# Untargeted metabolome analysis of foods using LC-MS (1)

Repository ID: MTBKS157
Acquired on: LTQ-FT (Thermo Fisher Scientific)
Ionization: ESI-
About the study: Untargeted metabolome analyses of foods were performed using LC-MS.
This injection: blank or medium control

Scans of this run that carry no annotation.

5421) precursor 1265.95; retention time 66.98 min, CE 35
# Tall, 30-100%
1106.06
# Medium, 10-30%
1006.16
# Short, 0-10%
906.06

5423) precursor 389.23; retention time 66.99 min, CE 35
# Tall, 30-100%
371.30; 353.45
# Medium, 10-30%
372.42; 345.31; 343.16; 261.12; 257.31; 157.26
# Short, 0-10%
343.89; 339.09; 333.22; 317.34; 309.32; 301.32; 273.17; 265.37; 247.05; 200.93; 187.03; 177.04; 172.96

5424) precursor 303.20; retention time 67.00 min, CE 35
# Tall, 30-100%
285.23

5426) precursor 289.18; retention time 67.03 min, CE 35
# Tall, 30-100%
271.20

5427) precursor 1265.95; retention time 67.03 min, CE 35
# Tall, 30-100%
1106.17; 1105.52

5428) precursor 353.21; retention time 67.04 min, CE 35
# Tall, 30-100%
335.32
# Medium, 10-30%
337.37; 309.32
# Short, 0-10%
281.23; 259.24; 257.17

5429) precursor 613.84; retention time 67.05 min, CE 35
# Tall, 30-100%
596.51; 595.82; 591.03; 587.02; 577.02; 575.47; 568.18; 567.28; 529.29; 517.33
# Medium, 10-30%
595.20; 586.02; 549.87; 514.57; 499.36; 482.91; 422.15; 409.11; 385.02; 369.33; 363.53
# Short, 0-10%
507.64

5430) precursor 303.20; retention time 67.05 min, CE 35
# Tall, 30-100%
285.32

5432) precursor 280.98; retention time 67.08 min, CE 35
# Tall, 30-100%
265.11; 263.07; 237.14
# Medium, 10-30%
253.15
# Short, 0-10%
234.83; 217.99; 183.05; 181.02; 162.92

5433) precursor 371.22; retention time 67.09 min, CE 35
# Tall, 30-100%
353.37
# Short, 0-10%
335.22; 327.23; 325.04

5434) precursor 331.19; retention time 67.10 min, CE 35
# Tall, 30-100%
313.30
# Medium, 10-30%
295.22
# Short, 0-10%
234.82

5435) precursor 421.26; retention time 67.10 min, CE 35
# Tall, 30-100%
403.08; 385.14; 357.41; 339.52; 325.46
# Medium, 10-30%
404.27; 386.37; 375.18; 353.32; 341.43; 283.27; 273.31; 269.23
# Short, 0-10%
394.18; 381.05; 377.96; 377.23; 375.98; 368.23; 356.78; 355.20; 336.94; 336.06; 330.99; 294.03; 261.22; 227.03; 184.90

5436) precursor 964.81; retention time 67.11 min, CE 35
# Tall, 30-100%
920.97; 919.07; 899.43; 884.38; 874.15; 822.53; 801.99
# Medium, 10-30%
902.89

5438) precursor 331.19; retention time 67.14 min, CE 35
# Tall, 30-100%
313.26
# Medium, 10-30%
295.21
# Short, 0-10%
234.98

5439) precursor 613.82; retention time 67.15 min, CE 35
# Tall, 30-100%
595.73; 568.15; 567.29; 517.16
# Medium, 10-30%
585.06; 577.48; 569.95; 518.37; 500.37; 497.99; 480.94; 478.66; 426.68; 425.31; 415.78; 325.30; 316.05; 310.99
# Short, 0-10%
591.70; 583.83; 578.39; 569.06; 560.60; 458.70; 418.25; 398.85; 337.37; 330.14

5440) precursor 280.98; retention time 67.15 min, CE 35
# Tall, 30-100%
265.15; 263.13; 237.13
# Medium, 10-30%
154.16
# Short, 0-10%
280.99; 262.36; 239.77; 234.87; 194.87; 186.82; 184.79; 93.11

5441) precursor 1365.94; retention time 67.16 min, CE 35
# Tall, 30-100%
1249.75; 634.08
# Medium, 10-30%
1345.89

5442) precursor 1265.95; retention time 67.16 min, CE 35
# Tall, 30-100%
1105.78
# Medium, 10-30%
1006.12

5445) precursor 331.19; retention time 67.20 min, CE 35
# Tall, 30-100%
313.34
# Medium, 10-30%
295.29
# Short, 0-10%
235.03

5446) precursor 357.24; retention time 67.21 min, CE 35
# Tall, 30-100%
339.28
# Medium, 10-30%
341.27
# Short, 0-10%
323.36; 313.11; 311.06; 131.03

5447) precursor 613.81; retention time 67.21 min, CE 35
# Tall, 30-100%
604.04; 596.51; 595.40; 568.49; 566.99; 544.01; 531.39; 504.49; 380.90
# Medium, 10-30%
613.54; 605.24; 581.04; 570.15; 569.32; 556.88; 550.48; 523.28; 494.29; 438.40; 425.35; 362.00
# Short, 0-10%
606.61; 441.86; 325.30; 259.02

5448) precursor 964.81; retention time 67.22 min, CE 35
# Tall, 30-100%
965.01; 947.92; 929.63; 918.47; 890.54; 876.23; 863.39
# Medium, 10-30%
920.65

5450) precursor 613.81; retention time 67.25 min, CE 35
# Tall, 30-100%
595.84; 594.94; 568.12; 511.73
# Medium, 10-30%
596.57; 578.20; 577.56; 575.07; 569.92; 567.51; 566.88; 550.85; 540.28; 525.98; 486.04; 483.03; 469.61; 441.03; 430.97; 426.35; 407.42; 231.06
# Short, 0-10%
590.89; 590.04; 554.43; 552.02; 440.17; 292.91

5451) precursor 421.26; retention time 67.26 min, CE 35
# Tall, 30-100%
403.17; 385.04; 377.18; 357.50; 339.17; 325.30
# Medium, 10-30%
386.32; 375.91; 374.95; 361.08; 330.59; 275.33; 271.33; 263.33; 242.65; 237.09; 157.05
# Short, 0-10%
421.04; 393.33; 392.36; 363.03; 343.54; 321.34; 303.07; 241.13; 235.08; 152.63; 135.93

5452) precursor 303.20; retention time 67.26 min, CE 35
# Tall, 30-100%
285.26

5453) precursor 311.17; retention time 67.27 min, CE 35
# Tall, 30-100%
293.20; 182.96
# Medium, 10-30%
311.29; 271.17; 267.10; 249.31; 247.22; 197.04; 184.01
# Short, 0-10%
293.92; 263.34; 243.22; 239.35; 225.08; 211.06; 170.00

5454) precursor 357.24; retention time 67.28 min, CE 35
# Tall, 30-100%
339.23
# Medium, 10-30%
341.25
# Short, 0-10%
313.18; 311.06

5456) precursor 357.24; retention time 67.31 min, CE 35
# Tall, 30-100%
339.31
# Medium, 10-30%
341.33; 323.25; 313.35; 311.09
# Short, 0-10%
340.05; 315.50; 299.52; 285.13; 271.21

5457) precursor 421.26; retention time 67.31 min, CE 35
# Tall, 30-100%
403.28; 383.04; 376.83; 375.12; 357.18; 339.43; 325.44; 285.31
# Medium, 10-30%
406.18; 393.32; 384.32; 379.20; 378.18; 363.38; 349.12; 336.92; 334.52; 333.29; 327.26; 307.23; 262.15
# Short, 0-10%
416.50; 405.09; 361.27; 356.05; 343.25; 288.90; 235.80

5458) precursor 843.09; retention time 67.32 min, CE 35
# Tall, 30-100%
823.80; 796.98; 755.05; 707.28; 645.83; 332.04
# Medium, 10-30%
828.29; 824.76

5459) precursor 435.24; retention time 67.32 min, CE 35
# Tall, 30-100%
417.14; 403.44; 399.13; 391.14; 371.22; 339.29; 305.18
# Medium, 10-30%
421.63; 418.04; 405.54; 400.10; 363.43; 353.20; 345.16; 343.21; 337.05; 293.05; 289.03; 271.08; 259.13; 215.22
# Short, 0-10%
430.26; 419.21; 391.83; 372.79; 309.12; 191.01; 185.29

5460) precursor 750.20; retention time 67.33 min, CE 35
# Tall, 30-100%
732.84; 731.86; 731.10; 705.88; 704.92; 703.87; 693.81; 690.22; 679.89; 665.54; 659.93; 572.46; 554.43; 535.95; 504.50
# Medium, 10-30%
653.41; 509.38

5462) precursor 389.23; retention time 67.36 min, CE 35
# Tall, 30-100%
371.35
# Medium, 10-30%
353.18; 345.62; 343.29
# Short, 0-10%
373.45; 372.40; 360.90; 357.56; 355.21; 332.13; 329.34; 293.05; 287.19; 271.40; 233.04

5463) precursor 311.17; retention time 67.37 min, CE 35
# Tall, 30-100%
293.25; 267.18; 182.92
# Medium, 10-30%
311.14; 270.98; 184.04
# Short, 0-10%
291.10; 265.29; 249.23; 247.13; 204.86; 198.11; 197.01

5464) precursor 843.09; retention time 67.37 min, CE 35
# Tall, 30-100%
825.00; 814.85; 810.90; 770.40; 730.95; 644.20; 627.31; 528.75
# Medium, 10-30%
813.23; 803.94; 799.26; 745.17; 741.04; 547.80; 512.27; 269.59
# Short, 0-10%
806.45; 778.93

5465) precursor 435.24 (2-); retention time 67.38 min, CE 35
# Tall, 30-100%
417.15; 400.30; 399.37; 397.65; 391.47; 371.35; 353.50; 335.13; 235.30
# Medium, 10-30%
418.18; 403.26; 398.34; 393.52; 375.27; 361.28; 343.41; 321.54; 303.52; 289.13; 266.00; 265.39; 257.26; 251.21
# Short, 0-10%
421.61; 355.20; 339.23; 307.28; 267.43

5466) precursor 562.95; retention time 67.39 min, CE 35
# Tall, 30-100%
527.33; 516.28; 234.92
# Medium, 10-30%
545.39; 544.22; 526.56; 519.09; 517.35; 510.35; 505.95; 500.11; 476.27; 463.31; 450.83; 389.15; 244.89
# Short, 0-10%
562.94; 449.54; 247.32; 199.89

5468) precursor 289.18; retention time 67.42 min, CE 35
# Tall, 30-100%
271.21
# Short, 0-10%
273.25

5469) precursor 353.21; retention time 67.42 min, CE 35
# Tall, 30-100%
335.29
# Medium, 10-30%
337.15; 259.32
# Short, 0-10%
336.13; 317.24; 308.84

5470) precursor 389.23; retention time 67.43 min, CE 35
# Tall, 30-100%
371.18; 353.16; 343.08
# Medium, 10-30%
357.46; 345.57; 303.33; 289.30; 275.20; 252.93
# Short, 0-10%
371.92; 338.40; 331.31; 327.37; 321.49; 293.04; 283.04; 271.24; 262.95; 261.33; 229.30; 157.05

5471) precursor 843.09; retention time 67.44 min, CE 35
# Tall, 30-100%
843.45; 824.49; 796.88; 780.62; 736.88; 707.11; 626.45; 512.53
# Medium, 10-30%
825.20; 814.25; 628.42

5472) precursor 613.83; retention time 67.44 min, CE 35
# Tall, 30-100%
613.80; 595.27; 575.01; 571.72; 568.45; 487.99; 486.36; 240.12
# Medium, 10-30%
596.56; 578.03; 569.57; 567.81; 567.17; 565.53; 559.12; 552.11; 545.71; 541.86; 539.02; 523.70; 517.56; 514.45; 435.28; 412.57; 406.72; 398.55; 396.55; 359.55

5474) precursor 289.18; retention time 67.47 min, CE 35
# Tall, 30-100%
271.22

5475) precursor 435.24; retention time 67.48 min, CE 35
# Tall, 30-100%
421.23; 416.83; 400.00; 399.37; 398.28; 397.22; 389.21; 353.22; 344.98; 341.01; 339.22; 335.17; 334.27; 305.12; 287.23
# Medium, 10-30%
424.99; 414.92; 393.11; 390.86; 390.07; 388.35; 386.82; 352.29; 348.78; 295.31; 283.50; 281.36; 214.88

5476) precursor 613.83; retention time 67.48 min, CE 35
# Tall, 30-100%
595.50; 567.52; 542.92; 517.20
# Medium, 10-30%
552.99; 545.71; 389.08; 344.35
# Short, 0-10%
596.85; 593.75; 570.17; 544.24; 529.98; 521.25; 455.28; 427.54; 413.40; 302.50; 171.10

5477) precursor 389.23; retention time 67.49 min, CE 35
# Tall, 30-100%
371.15
# Medium, 10-30%
372.14; 343.07; 327.20; 301.07; 292.80; 289.28; 247.02
# Short, 0-10%
373.25; 352.77; 345.23; 325.37; 320.97; 291.28; 285.39; 275.28; 261.20; 259.08; 253.40; 243.16; 219.35; 199.14; 191.13; 170.99

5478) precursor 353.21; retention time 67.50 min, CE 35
# Tall, 30-100%
335.26
# Medium, 10-30%
337.39
# Short, 0-10%
317.34; 309.29; 259.33; 257.17

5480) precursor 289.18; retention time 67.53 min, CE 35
# Tall, 30-100%
271.22

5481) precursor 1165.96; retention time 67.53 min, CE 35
# Tall, 30-100%
1006.08

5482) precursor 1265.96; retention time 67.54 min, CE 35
# Tall, 30-100%
1106.02; 1005.95
# Short, 0-10%
905.91

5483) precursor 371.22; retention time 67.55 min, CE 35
# Tall, 30-100%
353.36
# Short, 0-10%
335.92; 335.25; 327.59; 325.18; 226.92
